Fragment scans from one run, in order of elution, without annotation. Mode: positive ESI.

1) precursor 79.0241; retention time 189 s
ProductMz: 45.987; 46.995; 56.965; 61.010; 62.018; 62.990; 63.998; 67.510; 74.975; 76.515
INTENSITY: 50; 120; 999; 66; 77; 90; 752; 73; 106; 472

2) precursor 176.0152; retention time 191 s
ProductMz: 56.965; 84.960; 91.054; 115.054; 117.069; 125.003; 138.991; 149.013; 152.023; 167.023
INTENSITY: 318; 270; 649; 270; 999; 440; 312; 273; 488; 293

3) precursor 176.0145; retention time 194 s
ProductMz: 56.965; 91.054; 115.054; 117.070; 122.019; 125.002; 138.991; 150.015; 152.022; 167.024
INTENSITY: 402; 900; 407; 999; 390; 646; 438; 359; 370; 346

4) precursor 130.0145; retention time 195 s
ProductMz: 55.934; 56.050; 56.965; 62.929; 70.065; 84.080; 88.076; 97.008; 99.003; 122.020
INTENSITY: 112; 81; 104; 87; 204; 93; 398; 999; 119; 106

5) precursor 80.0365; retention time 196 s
ProductMz: 46.996; 55.935; 56.965; 61.011; 62.018; 62.990; 63.998; 70.013; 72.936; 74.975
INTENSITY: 40; 53; 999; 61; 32; 43; 481; 39; 34; 78

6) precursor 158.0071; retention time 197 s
ProductMz: 55.934; 74.931; 97.008; 106.992; 108.958; 116.976; 125.003; 125.962; 131.118; 153.956
INTENSITY: 218; 94; 999; 338; 106; 102; 988; 108; 656; 126

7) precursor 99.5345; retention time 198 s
ProductMz: 56.965; 74.976; 79.018; 86.004; 87.004; 88.023; 95.009; 96.010; 97.008; 97.029
INTENSITY: 999; 95; 195; 57; 92; 568; 244; 75; 93; 272

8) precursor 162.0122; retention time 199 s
ProductMz: 56.965; 84.960; 88.076; 102.970; 116.966; 120.981; 131.118; 132.121; 138.992; 139.983
INTENSITY: 259; 432; 188; 125; 203; 151; 999; 262; 598; 302

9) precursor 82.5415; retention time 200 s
ProductMz: 55.934; 56.050; 56.965; 65.994; 71.952; 74.975; 79.018
INTENSITY: 36; 28; 999; 21; 46; 53; 99

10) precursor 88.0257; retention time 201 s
ProductMz: 55.935; 56.965; 57.934; 60.957; 72.936; 81.937; 88.023
INTENSITY: 348; 999; 77; 66; 215; 71; 268

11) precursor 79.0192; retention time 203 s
ProductMz: 46.995; 56.965; 61.011; 62.990; 63.998; 65.993; 67.509; 74.974; 76.515; 79.019
INTENSITY: 153; 999; 104; 117; 752; 45; 109; 93; 313; 218

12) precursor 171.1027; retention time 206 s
ProductMz: 84.959; 90.903; 97.007; 120.024; 122.019; 138.991; 148.018; 150.014; 150.975; 167.951
INTENSITY: 547; 375; 999; 480; 404; 722; 885; 485; 364; 332

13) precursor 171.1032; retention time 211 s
ProductMz: 84.959; 97.007; 122.020; 130.008; 138.991; 141.969; 148.018; 149.940; 150.014; 167.951
INTENSITY: 465; 882; 452; 309; 472; 320; 999; 248; 367; 295

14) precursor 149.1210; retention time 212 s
ProductMz: 59.049; 64.927; 97.008; 99.092; 118.035; 122.019; 123.014; 123.964; 146.030; 147.113
INTENSITY: 222; 164; 187; 999; 217; 179; 249; 389; 143; 306

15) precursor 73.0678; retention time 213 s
ProductMz: 46.066; 58.998; 59.519; 62.928; 68.527; 71.029
INTENSITY: 391; 879; 510; 445; 999; 391

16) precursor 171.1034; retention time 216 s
ProductMz: 84.960; 97.008; 120.023; 122.019; 130.008; 138.992; 144.935; 148.018; 150.014; 150.975
INTENSITY: 578; 999; 605; 453; 341; 920; 336; 959; 554; 380

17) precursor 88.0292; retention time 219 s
ProductMz: 55.934; 56.965; 60.957; 72.938; 74.974; 79.017; 81.938; 86.006; 86.057; 86.098
INTENSITY: 220; 999; 57; 181; 80; 89; 60; 65; 50; 51

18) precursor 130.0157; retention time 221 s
ProductMz: 56.049; 56.965; 62.929; 70.065; 84.081; 88.076; 97.008; 99.004; 120.024; 122.019
INTENSITY: 86; 84; 87; 144; 96; 460; 999; 97; 85; 86

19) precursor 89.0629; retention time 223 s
ProductMz: 55.935; 56.965; 61.028; 62.032; 87.004
INTENSITY: 26; 92; 999; 25; 111

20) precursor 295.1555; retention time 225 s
ProductMz: 71.085; 81.070; 84.959; 138.993; 162.041; 180.984; 232.928; 246.920; 250.938; 270.956
INTENSITY: 153; 141; 155; 238; 591; 175; 163; 145; 999; 297

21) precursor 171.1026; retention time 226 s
ProductMz: 84.960; 97.008; 120.024; 120.981; 122.019; 130.008; 138.992; 148.019; 150.014; 150.975
INTENSITY: 843; 637; 283; 309; 241; 226; 999; 590; 277; 218

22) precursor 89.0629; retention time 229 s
ProductMz: 55.934; 56.965; 61.028; 62.032; 87.004
INTENSITY: 21; 77; 999; 26; 127

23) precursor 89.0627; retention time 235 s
ProductMz: 55.935; 56.965; 61.028; 72.937; 87.004
INTENSITY: 25; 115; 999; 26; 173

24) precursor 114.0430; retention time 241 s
ProductMz: 56.965; 72.937; 87.091; 90.947; 97.008; 98.007; 98.975; 106.962; 107.013; 108.958
INTENSITY: 175; 173; 237; 138; 133; 145; 102; 120; 68; 999

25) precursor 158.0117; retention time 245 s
ProductMz: 55.934; 88.076; 97.008; 106.992; 108.959; 116.976; 125.003; 125.961; 131.118; 146.962
INTENSITY: 202; 112; 950; 400; 114; 107; 999; 100; 701; 135

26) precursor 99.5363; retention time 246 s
ProductMz: 56.965; 71.951; 74.975; 79.017; 86.004; 87.004; 88.023; 95.008; 97.008; 97.028
INTENSITY: 999; 58; 74; 189; 52; 114; 603; 207; 71; 177

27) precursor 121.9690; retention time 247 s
ProductMz: 56.965; 62.929; 80.050; 86.003; 88.023; 95.009; 97.007; 104.014; 108.958; 117.959
INTENSITY: 467; 225; 359; 411; 279; 999; 319; 288; 799; 297

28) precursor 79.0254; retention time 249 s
ProductMz: 46.995; 55.935; 56.965; 61.010; 62.019; 62.992; 63.998; 74.975; 76.515; 77.018
INTENSITY: 200; 55; 999; 36; 69; 79; 805; 123; 457; 59

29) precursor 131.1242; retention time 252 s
ProductMz: 56.049; 62.929; 70.065; 84.080; 88.076; 97.008; 99.003; 122.019; 125.002; 129.102
INTENSITY: 94; 129; 186; 123; 398; 999; 144; 112; 90; 121

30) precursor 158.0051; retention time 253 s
ProductMz: 55.934; 74.931; 97.007; 106.992; 108.958; 116.976; 125.002; 125.961; 131.118; 146.961
INTENSITY: 192; 112; 968; 311; 129; 93; 999; 99; 673; 88

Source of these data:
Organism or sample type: Psiadia lucida
Study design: Dereplication of metabolites from the Madagascar endemic plant Psiadia lucida using LC-MS/MS and molecular networking. Extracts made with different solvents (hexane, methanol) were analysed, with MS/MS at different collision energies.
Preparation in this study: Plant extracts in hexane or methanol; LC-MS/MS with collision energies of 20 and 40 eV; different injection volumes.
Run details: extract: hexane extract
Project: LC-MS/MS analysis of Psiadia lucida from Madagascar
